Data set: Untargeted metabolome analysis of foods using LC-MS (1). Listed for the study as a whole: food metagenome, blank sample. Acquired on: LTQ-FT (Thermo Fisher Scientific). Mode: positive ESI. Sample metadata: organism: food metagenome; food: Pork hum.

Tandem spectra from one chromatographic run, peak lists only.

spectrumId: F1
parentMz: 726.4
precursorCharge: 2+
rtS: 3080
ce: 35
peak_mz: [977.6, 652.1, 1057.6, 475.3, 978.6, 1058.6, 395.3, 603.4, 849.5, 716.4]
i: [100, 89, 69, 56, 45, 42, 32, 32, 32, 19]

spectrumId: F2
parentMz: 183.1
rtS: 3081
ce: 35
peak_mz: [164.9, 146.9, 128.9]
i: [100, 46, 11]

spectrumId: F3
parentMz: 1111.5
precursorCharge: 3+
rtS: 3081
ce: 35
peak_mz: [1982.4, 1955.0, 1995.6, 1980.1, 1956.4, 1950.8, 1988.0, 1995.0, 1957.9, 1958.7]
i: [100, 83, 78, 36, 34, 34, 31, 22, 22, 18]

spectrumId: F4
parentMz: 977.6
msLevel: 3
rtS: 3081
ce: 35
peak_mz: [878.6, 583.4, 949.6, 682.5, 779.4, 781.3, 455.3, 537.5, 751.6, 959.8]
i: [100, 79, 64, 46, 43, 31, 16, 15, 14, 11]

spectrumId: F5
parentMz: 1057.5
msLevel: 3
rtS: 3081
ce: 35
peak_mz: [908.7, 583.4, 809.5, 891.0, 791.6, 1040.6, 960.7, 453.1, 566.3, 425.2]
i: [100, 99, 66, 26, 24, 23, 22, 20, 17, 16]

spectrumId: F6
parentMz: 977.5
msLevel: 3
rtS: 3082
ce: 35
peak_mz: [583.4, 878.7, 682.4, 949.7, 779.4, 959.7, 455.5, 636.5, 850.5, 960.7]
i: [100, 69, 35, 28, 28, 22, 21, 20, 14, 13]

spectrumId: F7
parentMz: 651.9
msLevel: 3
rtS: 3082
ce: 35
peak_mz: [602.4, 395.1, 552.5, 603.0, 367.3, 637.6, 567.3, 326.4, 298.3]
i: [100, 43, 15, 10, 7, 6, 4, 3, 2]

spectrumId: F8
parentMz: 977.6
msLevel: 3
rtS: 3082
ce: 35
peak_mz: [878.7, 583.5, 950.0, 682.6, 486.3, 455.3, 960.8, 781.5, 866.8, 849.5]
i: [100, 79, 38, 25, 23, 22, 22, 19, 18, 18]

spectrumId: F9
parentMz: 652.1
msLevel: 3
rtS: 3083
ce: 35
peak_mz: [602.3, 326.2, 395.2, 603.3, 367.2, 637.9, 631.7, 296.1, 629.2, 464.2]
i: [100, 61, 57, 37, 27, 21, 19, 17, 14, 13]

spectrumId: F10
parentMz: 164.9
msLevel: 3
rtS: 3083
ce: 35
peak_mz: [146.9, 129.0, 96.8]
i: [100, 24, 2]

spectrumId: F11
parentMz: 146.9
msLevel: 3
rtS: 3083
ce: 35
peak_mz: [69.0, 134.7, 129.1, 111.1]
i: [100, 12, 11, 6]

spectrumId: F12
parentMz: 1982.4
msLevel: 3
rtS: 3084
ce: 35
peak_mz: [1976.7, 1943.1, 1956.0, 1976.1, 1979.8, 1884.8, 1941.5, 1883.0, 1974.9, 1960.9]
i: [100, 76, 49, 46, 36, 28, 23, 23, 20, 17]

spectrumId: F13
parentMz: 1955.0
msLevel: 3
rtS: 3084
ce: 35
peak_mz: [1929.8, 1902.7, 1923.5, 1955.0, 1889.7, 1911.0, 1880.7, 1949.5, 1913.9, 1916.7]
i: [100, 47, 47, 37, 26, 26, 20, 20, 17, 12]

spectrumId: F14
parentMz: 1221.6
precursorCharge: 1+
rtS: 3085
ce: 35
peak_mz: [1182.8, 1055.5, 1166.8, 1070.7, 777.9, 1203.2, 1090.1, 682.9, 1023.7, 705.0]
i: [100, 77, 65, 48, 37, 35, 35, 34, 27, 25]

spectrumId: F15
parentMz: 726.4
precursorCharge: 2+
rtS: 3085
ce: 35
peak_mz: [977.6, 652.0, 1057.5, 978.7, 475.3, 1058.6, 849.6, 395.2, 603.4, 716.4]
i: [100, 99, 75, 73, 70, 48, 37, 32, 26, 19]

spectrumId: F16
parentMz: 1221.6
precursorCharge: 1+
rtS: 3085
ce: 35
peak_mz: [1090.2, 1069.6, 1042.2, 766.0, 990.5, 1095.9, 778.0, 890.3]
i: [100, 86, 30, 29, 23, 15, 13, 4]

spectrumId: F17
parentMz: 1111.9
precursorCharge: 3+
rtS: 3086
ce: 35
peak_mz: [1943.1, 1985.2, 1979.2, 1910.3, 1937.5, 1987.3, 1944.1, 1994.7, 1961.8, 1081.7]
i: [100, 85, 76, 65, 63, 61, 56, 50, 49, 47]

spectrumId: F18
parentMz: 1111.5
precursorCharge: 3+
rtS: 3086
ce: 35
peak_mz: [1973.3, 1988.5, 1998.7, 1945.9, 1899.9, 1987.9, 1886.3, 1872.7, 1982.3, 1947.3]
i: [100, 67, 29, 22, 20, 14, 11, 10, 9, 7]

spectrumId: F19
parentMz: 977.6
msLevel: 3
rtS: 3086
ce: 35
peak_mz: [583.4, 878.5, 949.5, 779.4, 960.8, 736.6, 960.1, 864.8, 738.7, 682.6]
i: [100, 72, 46, 22, 17, 16, 15, 14, 13, 12]

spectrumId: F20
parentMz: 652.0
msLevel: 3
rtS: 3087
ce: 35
peak_mz: [395.1, 602.6, 326.4, 565.9, 567.4, 409.2, 296.3]
i: [100, 88, 60, 37, 23, 19, 17]

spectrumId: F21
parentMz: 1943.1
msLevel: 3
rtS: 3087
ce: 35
peak_mz: [1848.0, 1900.0, 1833.2, 1851.4, 1911.3, 1903.3, 1859.7, 1914.8, 1912.9, 1886.3]
i: [100, 83, 66, 52, 41, 37, 26, 24, 17, 17]

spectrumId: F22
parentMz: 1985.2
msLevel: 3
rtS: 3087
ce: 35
peak_mz: [1945.0, 1954.2, 1978.6, 1977.6, 1968.8, 1982.8, 1958.9, 1772.4, 1942.4, 1974.0]
i: [100, 51, 48, 42, 37, 31, 25, 24, 23, 21]

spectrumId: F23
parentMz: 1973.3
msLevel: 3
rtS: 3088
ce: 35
peak_mz: [1870.0, 1944.3, 1908.1, 1935.1, 1972.9, 1928.7, 1964.7, 1819.4, 1932.5, 1910.6]
i: [100, 84, 24, 15, 14, 11, 11, 11, 10, 9]

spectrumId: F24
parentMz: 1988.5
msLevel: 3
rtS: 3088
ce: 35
peak_mz: [1974.9, 1967.5, 1891.4, 1949.6, 1978.4, 1915.0, 1980.4, 1953.9, 1982.2, 1977.2]
i: [100, 82, 79, 78, 65, 41, 38, 33, 29, 28]

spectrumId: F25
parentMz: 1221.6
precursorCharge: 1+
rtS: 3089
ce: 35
peak_mz: [990.3, 1167.6, 742.5, 890.0, 905.4, 1090.4, 668.8, 1204.1, 870.0]
i: [100, 44, 21, 19, 16, 10, 8, 7, 6]

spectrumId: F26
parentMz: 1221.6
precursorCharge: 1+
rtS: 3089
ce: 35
peak_mz: [990.0, 1089.9, 866.9, 779.2, 1204.1, 1209.7, 978.9, 1125.1, 1178.5, 1208.2]
i: [100, 86, 78, 42, 36, 25, 22, 15, 11, 8]

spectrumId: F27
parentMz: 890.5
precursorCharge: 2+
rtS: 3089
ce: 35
peak_mz: [986.6, 794.3, 929.6, 833.4, 1087.7, 675.3, 987.7, 832.7, 930.6, 1492.4]
i: [100, 100, 99, 81, 46, 44, 38, 30, 29, 26]

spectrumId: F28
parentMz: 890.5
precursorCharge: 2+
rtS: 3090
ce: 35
peak_mz: [1087.7, 986.6, 794.3, 929.6, 675.2, 833.2, 872.6, 1288.6, 1492.6, 693.2]
i: [100, 87, 84, 59, 59, 58, 33, 32, 30, 21]

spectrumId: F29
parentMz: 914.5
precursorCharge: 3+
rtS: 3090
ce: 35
peak_mz: [1991.2, 1987.1, 1950.6, 1999.4, 1957.8, 1912.8, 1920.2, 1982.1, 1984.4, 1977.8]
i: [100, 77, 69, 67, 57, 44, 37, 32, 26, 26]

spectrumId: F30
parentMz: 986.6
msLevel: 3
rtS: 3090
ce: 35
peak_mz: [968.6, 873.6, 969.6, 855.7, 856.7, 832.5, 758.8, 952.9, 944.3, 951.7]
i: [100, 94, 77, 77, 31, 23, 22, 20, 19, 17]

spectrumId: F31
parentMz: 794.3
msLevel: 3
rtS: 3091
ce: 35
peak_mz: [776.6, 461.2, 675.4, 665.6, 693.2, 333.1, 683.8, 479.1, 274.9, 362.4]
i: [100, 65, 50, 38, 34, 28, 23, 14, 9, 4]

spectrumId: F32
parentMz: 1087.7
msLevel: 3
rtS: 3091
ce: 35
peak_mz: [1043.8, 974.6, 1069.8, 719.5, 781.9, 1009.8, 756.9, 1026.8, 1052.7, 895.3]
i: [100, 57, 42, 21, 20, 17, 15, 13, 13, 12]

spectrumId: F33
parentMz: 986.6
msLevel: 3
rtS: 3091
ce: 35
peak_mz: [969.5, 873.5, 968.6, 397.8, 761.0, 952.7, 855.4, 678.3, 929.8, 623.7]
i: [100, 82, 60, 38, 29, 24, 20, 17, 15, 14]

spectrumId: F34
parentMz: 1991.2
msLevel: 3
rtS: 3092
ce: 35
peak_mz: [1986.7, 1991.5, 1941.0, 1974.1, 1950.0, 1800.5, 1976.7, 1972.0, 1885.2, 1929.7]
i: [100, 87, 83, 70, 59, 52, 39, 35, 34, 32]

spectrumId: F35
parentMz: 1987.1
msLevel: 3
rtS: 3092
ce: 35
peak_mz: [1947.0, 1929.2, 1936.1, 1962.9, 1901.8, 1902.8, 1980.5, 1983.1, 1917.0, 1886.1]
i: [100, 90, 51, 50, 45, 43, 25, 23, 19, 18]

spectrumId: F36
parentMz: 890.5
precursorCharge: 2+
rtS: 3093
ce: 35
peak_mz: [986.7, 929.6, 833.3, 794.4, 1492.3, 987.5, 1087.7, 1088.6, 675.3, 930.6]
i: [100, 93, 79, 73, 40, 37, 36, 34, 33, 28]

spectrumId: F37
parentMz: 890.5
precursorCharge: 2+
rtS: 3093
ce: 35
peak_mz: [986.7, 794.3, 929.6, 833.3, 1087.7, 675.3, 693.2, 1301.8, 1288.7, 492.4]
i: [100, 93, 67, 62, 53, 33, 24, 22, 19, 19]

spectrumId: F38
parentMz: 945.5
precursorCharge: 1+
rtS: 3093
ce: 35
peak_mz: [597.4, 421.4, 439.3, 615.4, 828.0, 782.6, 907.9, 855.8, 711.6, 886.8]
i: [100, 89, 82, 70, 55, 49, 33, 32, 26, 25]

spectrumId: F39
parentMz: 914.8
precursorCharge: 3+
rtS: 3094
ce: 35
peak_mz: [1993.7, 1951.0, 1981.7, 1998.6, 1876.5, 1942.9, 1985.4, 1952.1, 1967.7, 1045.0]
i: [100, 50, 39, 26, 18, 18, 14, 14, 11, 11]

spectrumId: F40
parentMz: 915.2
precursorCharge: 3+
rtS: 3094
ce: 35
peak_mz: [1993.9, 1896.4, 1951.2, 1961.6, 1996.7, 1975.1, 1990.2, 1984.6, 1927.5, 1954.1]
i: [100, 44, 35, 33, 31, 30, 27, 20, 19, 16]

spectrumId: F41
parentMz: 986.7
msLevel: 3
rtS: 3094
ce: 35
peak_mz: [969.7, 873.5, 968.6, 855.5, 856.8, 951.8, 874.4, 775.7, 815.6, 681.6]
i: [100, 71, 61, 32, 18, 16, 16, 14, 13, 10]

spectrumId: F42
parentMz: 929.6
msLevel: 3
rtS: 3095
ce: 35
peak_mz: [816.6, 912.6, 913.6, 798.7, 770.4, 756.3, 645.5, 799.6, 379.3, 727.6]
i: [100, 49, 29, 26, 24, 19, 17, 15, 13, 11]

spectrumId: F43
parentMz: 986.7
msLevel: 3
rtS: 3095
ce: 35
peak_mz: [969.6, 873.5, 832.4, 968.6, 820.5, 532.6, 813.6, 810.6, 838.7, 630.3]
i: [100, 79, 79, 47, 33, 29, 29, 22, 21, 20]

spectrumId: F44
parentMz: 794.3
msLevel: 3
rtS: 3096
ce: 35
peak_mz: [776.5, 675.5, 580.1, 693.4, 621.5, 502.2, 484.5, 758.5, 672.6, 232.8]
i: [100, 74, 41, 33, 30, 27, 27, 20, 13, 11]

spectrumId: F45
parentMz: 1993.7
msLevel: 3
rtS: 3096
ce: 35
peak_mz: [1935.1, 1988.8, 1959.6, 1984.6, 1939.3, 1967.6, 1940.1, 1989.4, 1963.0, 1974.9]
i: [100, 64, 61, 48, 48, 36, 34, 34, 32, 29]

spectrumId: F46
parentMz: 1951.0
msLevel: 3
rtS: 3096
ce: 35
peak_mz: [1939.0, 1888.2, 1942.6, 1944.1, 1936.0, 1825.3, 1905.3, 1788.4, 1945.6, 1947.9]
i: [100, 82, 55, 50, 43, 35, 29, 26, 26, 25]

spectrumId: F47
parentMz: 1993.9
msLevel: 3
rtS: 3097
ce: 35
peak_mz: [1991.4, 1984.3, 1977.6, 1983.4, 1917.7, 1941.2, 1909.2, 1964.3, 1958.5, 1980.9]
i: [100, 80, 78, 40, 38, 28, 24, 20, 17, 16]

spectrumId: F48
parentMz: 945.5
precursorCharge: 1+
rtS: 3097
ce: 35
peak_mz: [615.2, 439.3, 421.4, 571.5, 597.3, 822.2, 636.4, 887.6, 275.0, 830.2]
i: [100, 62, 30, 26, 23, 9, 9, 9, 8, 8]

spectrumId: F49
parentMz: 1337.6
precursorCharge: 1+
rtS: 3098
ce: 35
peak_mz: [1039.6, 1304.3, 1316.0, 1249.8, 682.5, 880.5, 1200.8, 1164.5, 881.3, 1040.5]
i: [100, 74, 34, 24, 23, 20, 16, 12, 12, 11]

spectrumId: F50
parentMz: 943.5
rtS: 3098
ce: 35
peak_mz: [916.6, 911.1, 927.4, 926.7, 812.7, 924.4, 827.5, 882.3, 868.9, 897.4]
i: [100, 73, 64, 63, 62, 62, 52, 41, 39, 36]

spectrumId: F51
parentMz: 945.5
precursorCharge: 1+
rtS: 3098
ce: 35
peak_mz: [826.8, 834.8, 937.6, 917.0, 625.6, 847.5, 892.6, 909.5, 925.4, 901.6]
i: [100, 85, 59, 55, 51, 36, 34, 33, 33, 32]

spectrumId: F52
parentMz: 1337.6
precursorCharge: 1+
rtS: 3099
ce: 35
peak_mz: [1318.0, 1094.9, 1139.6, 881.4, 1040.5, 1176.8, 1258.8, 1320.9, 1319.8, 1126.5]
i: [100, 81, 61, 61, 59, 57, 51, 41, 35, 34]

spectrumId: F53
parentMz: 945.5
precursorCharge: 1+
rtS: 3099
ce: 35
peak_mz: [421.4, 597.4, 615.3, 457.4, 782.9, 439.4, 741.3, 896.2, 535.4, 747.2]
i: [100, 57, 45, 30, 29, 23, 19, 18, 14, 14]

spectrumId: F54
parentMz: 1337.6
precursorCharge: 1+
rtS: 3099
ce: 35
peak_mz: [880.6, 1205.8, 1039.6, 1267.3, 1184.6, 813.5, 1299.0, 1316.5, 1038.0, 743.0]
i: [100, 69, 63, 61, 57, 37, 33, 32, 29, 27]

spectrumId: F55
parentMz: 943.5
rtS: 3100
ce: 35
peak_mz: [882.6, 920.1, 798.9, 775.8, 852.7, 903.5, 926.6, 640.6, 830.4, 920.9]
i: [100, 95, 82, 75, 70, 68, 59, 53, 50, 48]

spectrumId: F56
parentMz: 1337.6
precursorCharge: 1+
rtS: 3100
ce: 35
peak_mz: [1039.6, 981.3, 1185.1, 583.6, 1040.3, 1320.2, 1313.8, 1207.0, 882.7, 1139.2]
i: [100, 85, 84, 76, 57, 52, 41, 39, 39, 39]

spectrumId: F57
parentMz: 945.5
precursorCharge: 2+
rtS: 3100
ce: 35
peak_mz: [1888.6, 892.4, 1863.0, 1000.7, 812.1, 1099.7, 1881.2, 1890.4, 1069.0, 1262.9]
i: [100, 81, 76, 67, 58, 53, 48, 48, 44, 39]

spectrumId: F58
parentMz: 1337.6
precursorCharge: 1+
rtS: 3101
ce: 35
peak_mz: [1039.6, 1205.9, 1138.6, 1318.7, 880.3, 1316.0, 1219.7, 1112.3, 437.2, 1139.6]
i: [100, 24, 23, 21, 19, 18, 16, 14, 12, 9]

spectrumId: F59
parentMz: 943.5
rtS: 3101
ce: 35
peak_mz: [906.7, 900.8, 924.8, 912.5, 599.2, 913.3, 834.1, 820.6, 915.4, 925.6]
i: [100, 89, 77, 69, 57, 52, 50, 46, 43, 42]

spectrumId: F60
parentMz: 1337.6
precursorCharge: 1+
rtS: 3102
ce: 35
peak_mz: [1314.0, 1272.0, 937.3, 1236.2, 1247.1, 863.1, 771.0, 1311.3, 1207.1, 1040.7]
i: [100, 93, 89, 70, 64, 46, 37, 35, 33, 33]

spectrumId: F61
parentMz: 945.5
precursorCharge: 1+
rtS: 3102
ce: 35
peak_mz: [892.2, 775.5, 422.5, 615.3, 523.0, 934.7, 824.0, 797.0, 597.6, 830.4]
i: [100, 36, 22, 17, 15, 15, 14, 13, 11, 10]

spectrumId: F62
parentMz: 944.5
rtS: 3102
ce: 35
peak_mz: [830.5, 926.8, 894.6, 831.3, 861.4, 925.6, 813.8, 759.4, 834.4, 322.3]
i: [100, 75, 65, 58, 55, 41, 35, 32, 31, 26]

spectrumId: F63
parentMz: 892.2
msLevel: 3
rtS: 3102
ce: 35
peak_mz: [757.6, 774.7, 244.5, 689.6]
i: [100, 19, 11, 9]

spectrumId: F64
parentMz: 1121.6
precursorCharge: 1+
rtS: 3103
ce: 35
peak_mz: [990.1, 878.4, 1092.1, 1030.4, 1056.2, 1021.3, 449.3, 1077.7, 1027.7, 1083.9]
i: [100, 28, 27, 23, 22, 21, 17, 16, 15, 14]

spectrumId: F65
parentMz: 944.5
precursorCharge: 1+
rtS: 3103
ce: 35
peak_mz: [917.9, 926.6, 698.8, 831.7, 877.5, 900.5, 546.4, 556.6, 813.6, 515.6]
i: [100, 70, 47, 44, 40, 40, 39, 34, 29, 26]

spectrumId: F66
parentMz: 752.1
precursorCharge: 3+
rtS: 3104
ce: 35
peak_mz: [1012.7, 713.2, 1958.6, 1986.9, 1971.4, 1069.3, 1937.9, 1954.6, 1984.1, 1990.1]
i: [100, 96, 74, 70, 49, 36, 25, 23, 23, 19]

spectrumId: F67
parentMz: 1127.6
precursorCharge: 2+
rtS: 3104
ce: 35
peak_mz: [1069.3, 1012.8, 1151.8, 1461.0, 1930.3, 1928.8, 1103.6, 1462.1, 1813.9, 1356.7]
i: [100, 85, 62, 58, 48, 45, 40, 36, 29, 25]

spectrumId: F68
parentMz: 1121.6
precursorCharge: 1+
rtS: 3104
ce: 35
peak_mz: [1121.9, 990.8, 1017.4, 989.8, 767.2, 895.2, 1101.3, 1102.2, 927.6, 678.2]
i: [100, 56, 48, 46, 37, 25, 21, 21, 20, 20]

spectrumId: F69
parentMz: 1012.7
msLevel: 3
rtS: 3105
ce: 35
peak_mz: [914.5, 998.8, 929.8, 844.6, 990.5, 738.5, 948.2, 825.8, 405.1, 684.0]
i: [100, 79, 65, 50, 48, 47, 47, 41, 37, 36]

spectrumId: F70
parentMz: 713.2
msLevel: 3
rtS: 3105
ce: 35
peak_mz: [675.4, 637.6, 495.8, 432.9, 518.1, 535.0, 639.2, 422.4, 665.4, 235.3]
i: [100, 38, 37, 28, 8, 7, 7, 7, 6, 5]

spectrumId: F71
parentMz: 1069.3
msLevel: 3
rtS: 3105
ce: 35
peak_mz: [998.6, 534.5, 1012.9, 941.9, 838.5, 859.1, 914.0, 922.9, 631.8, 1020.6]
i: [100, 95, 93, 74, 54, 50, 47, 46, 45, 45]

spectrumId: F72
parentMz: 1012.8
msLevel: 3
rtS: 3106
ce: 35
peak_mz: [956.3, 922.5, 862.1, 990.9, 921.7, 833.8, 877.4, 935.7, 917.8, 858.1]
i: [100, 76, 53, 52, 44, 41, 39, 37, 32, 28]

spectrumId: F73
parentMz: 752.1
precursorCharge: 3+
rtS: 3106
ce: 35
peak_mz: [713.2, 1012.6, 1988.5, 1069.2, 907.7, 1999.9, 1992.7, 1013.2, 1891.5, 1968.7]
i: [100, 69, 55, 46, 31, 20, 18, 17, 11, 10]

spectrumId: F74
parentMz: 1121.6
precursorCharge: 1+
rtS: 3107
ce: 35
peak_mz: [1092.4, 990.0, 1085.6, 890.4, 636.9, 699.8, 878.7, 843.3, 969.4, 1034.0]
i: [100, 86, 83, 80, 52, 50, 44, 43, 31, 30]

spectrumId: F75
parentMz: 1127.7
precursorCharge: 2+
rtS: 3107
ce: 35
peak_mz: [1069.3, 1012.8, 1461.0, 1151.8, 1103.5, 1462.0, 1814.0, 1094.9, 1264.8, 1152.7]
i: [100, 84, 53, 45, 45, 30, 29, 25, 22, 22]

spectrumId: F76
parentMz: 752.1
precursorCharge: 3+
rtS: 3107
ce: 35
peak_mz: [1996.0, 713.1, 1012.6, 1973.6, 1951.5, 1068.9, 1998.0, 1984.9, 1835.3, 907.5]
i: [100, 50, 46, 29, 25, 24, 23, 23, 22, 16]

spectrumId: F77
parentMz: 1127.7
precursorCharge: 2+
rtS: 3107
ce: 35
peak_mz: [1987.0, 1925.4, 1012.6, 1069.1, 1996.6, 1461.0, 1151.8, 1977.0, 1982.6, 1103.6]
i: [100, 76, 61, 53, 44, 44, 42, 42, 33, 27]

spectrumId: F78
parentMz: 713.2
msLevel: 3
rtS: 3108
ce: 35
peak_mz: [675.4, 638.8, 637.7, 518.6, 489.4, 650.0, 605.5, 574.3, 580.9, 405.3]
i: [100, 24, 21, 14, 13, 9, 7, 6, 6, 6]

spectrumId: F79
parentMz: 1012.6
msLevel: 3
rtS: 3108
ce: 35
peak_mz: [914.6, 998.6, 921.7, 866.0, 887.3, 886.0, 711.3, 625.6, 956.2, 899.3]
i: [100, 87, 84, 81, 67, 66, 60, 60, 52, 48]

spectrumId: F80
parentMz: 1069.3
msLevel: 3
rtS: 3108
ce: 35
peak_mz: [1055.2, 1012.5, 1020.7, 859.3, 873.6, 882.6, 884.2, 761.1, 810.2, 874.9]
i: [100, 89, 65, 62, 59, 54, 51, 45, 38, 38]

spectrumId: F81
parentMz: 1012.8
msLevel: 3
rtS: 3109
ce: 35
peak_mz: [745.9, 982.4, 644.5, 906.6, 724.6, 995.3, 956.2, 868.4, 713.5, 641.2]
i: [100, 99, 84, 57, 54, 46, 40, 38, 35, 26]

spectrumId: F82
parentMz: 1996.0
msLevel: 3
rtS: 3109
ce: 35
peak_mz: [1996.4, 1993.5, 1964.1, 1979.4, 1918.7, 1967.4, 1957.6, 1907.4, 1974.8, 1889.8]
i: [100, 33, 28, 18, 17, 16, 15, 10, 8, 8]

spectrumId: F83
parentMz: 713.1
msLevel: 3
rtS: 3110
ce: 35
peak_mz: [675.4, 261.7, 637.6]
i: [100, 23, 13]

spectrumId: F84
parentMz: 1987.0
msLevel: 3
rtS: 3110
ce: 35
peak_mz: [1915.7, 1939.0, 1973.5, 1965.8, 1921.7, 1969.3, 1982.2, 1986.9, 1934.4, 1970.3]
i: [100, 87, 77, 62, 49, 43, 41, 40, 32, 29]

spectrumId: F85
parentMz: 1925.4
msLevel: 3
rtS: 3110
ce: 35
peak_mz: [1919.0, 1921.4, 1907.8, 1867.5, 1914.0, 1878.4, 1918.1, 1899.5, 1881.3, 1865.8]
i: [100, 64, 38, 37, 36, 33, 29, 26, 21, 21]

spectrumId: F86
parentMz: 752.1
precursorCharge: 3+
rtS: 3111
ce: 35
peak_mz: [713.2, 1012.7, 1069.2, 1933.7, 1968.0, 907.5, 1989.2, 675.5, 1964.3, 1930.2]
i: [100, 90, 60, 49, 44, 18, 14, 13, 11, 10]

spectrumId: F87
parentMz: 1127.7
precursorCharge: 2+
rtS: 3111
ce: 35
peak_mz: [1069.3, 1998.4, 1012.9, 1970.8, 1151.7, 1460.9, 1462.1, 1103.5, 1264.9, 1946.1]
i: [100, 94, 62, 40, 36, 35, 24, 23, 17, 17]

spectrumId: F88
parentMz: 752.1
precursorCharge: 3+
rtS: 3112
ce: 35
peak_mz: [1995.6, 1984.1, 713.1, 1012.6, 1986.4, 1962.2, 1069.1, 1992.6, 907.5, 1874.1]
i: [100, 69, 52, 39, 22, 21, 21, 17, 8, 6]

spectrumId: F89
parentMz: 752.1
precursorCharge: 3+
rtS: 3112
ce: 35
peak_mz: [713.3, 1013.0, 1069.3, 1957.7, 907.8, 1979.5, 1998.3, 1985.0, 1865.2, 675.4]
i: [100, 72, 44, 38, 25, 19, 11, 9, 7, 7]

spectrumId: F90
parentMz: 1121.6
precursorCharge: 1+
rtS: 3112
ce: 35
peak_mz: [990.3, 1103.7, 955.5, 889.9, 1049.3, 877.8, 1093.2, 926.6, 401.4, 624.5]
i: [100, 50, 50, 45, 43, 37, 36, 26, 18, 12]

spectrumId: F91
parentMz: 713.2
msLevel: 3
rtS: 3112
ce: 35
peak_mz: [637.7, 639.5, 675.6, 580.9, 672.3, 607.5, 668.2, 649.4, 595.7, 537.2]
i: [100, 34, 29, 15, 9, 6, 5, 5, 4, 3]

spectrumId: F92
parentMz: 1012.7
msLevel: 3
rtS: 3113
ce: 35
peak_mz: [998.7, 907.6, 704.6, 948.3, 956.3, 857.9, 914.7, 801.8, 866.2, 862.3]
i: [100, 88, 78, 66, 52, 49, 48, 45, 45, 44]

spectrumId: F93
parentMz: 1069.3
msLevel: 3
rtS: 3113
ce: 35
peak_mz: [1004.9, 1055.6, 940.4, 1051.8, 996.0, 923.3, 523.4, 729.8, 907.6, 971.1]
i: [100, 66, 63, 57, 57, 56, 52, 51, 47, 46]

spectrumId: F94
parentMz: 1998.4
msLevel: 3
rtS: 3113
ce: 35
peak_mz: [1983.8, 1960.6, 1994.4, 1985.6, 1992.4, 1946.1, 1963.7, 1907.1, 1952.9, 1925.0]
i: [100, 43, 42, 31, 24, 24, 15, 15, 13, 13]

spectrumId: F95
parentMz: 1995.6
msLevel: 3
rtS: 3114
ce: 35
peak_mz: [1953.2, 1968.7, 1956.6, 1983.2, 1918.1, 1989.3, 1987.8, 1984.0, 1896.3, 1993.3]
i: [100, 50, 23, 22, 21, 20, 17, 13, 11, 11]

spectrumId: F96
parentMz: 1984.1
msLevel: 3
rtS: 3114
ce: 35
peak_mz: [1934.4, 1964.2, 1896.9, 1939.5, 1955.7, 1876.9, 1878.0, 1960.3, 1936.7, 1969.5]
i: [100, 99, 80, 74, 71, 69, 69, 57, 56, 44]

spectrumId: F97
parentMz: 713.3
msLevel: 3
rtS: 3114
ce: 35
peak_mz: [675.5, 638.0, 666.5, 461.4, 683.5, 560.5, 647.7, 433.6, 581.0, 680.5]
i: [100, 27, 24, 15, 14, 9, 8, 8, 7, 6]

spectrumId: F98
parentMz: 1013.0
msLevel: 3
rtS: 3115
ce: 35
peak_mz: [915.0, 802.6, 998.9, 995.2, 867.1, 957.8, 776.6, 991.9, 534.2, 955.7]
i: [100, 95, 76, 51, 44, 41, 39, 38, 36, 35]

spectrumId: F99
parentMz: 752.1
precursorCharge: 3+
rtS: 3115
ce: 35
peak_mz: [1989.8, 713.1, 1984.8, 1012.6, 1996.3, 1069.1, 1989.1, 907.6, 1998.6, 1931.9]
i: [100, 86, 75, 70, 45, 39, 23, 22, 19, 16]

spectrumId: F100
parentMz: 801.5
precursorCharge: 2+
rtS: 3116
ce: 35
peak_mz: [1260.7, 736.0, 1052.7, 959.5, 783.7, 550.0, 437.2, 630.8, 607.4, 643.4]
i: [100, 87, 42, 25, 22, 17, 17, 15, 14, 11]
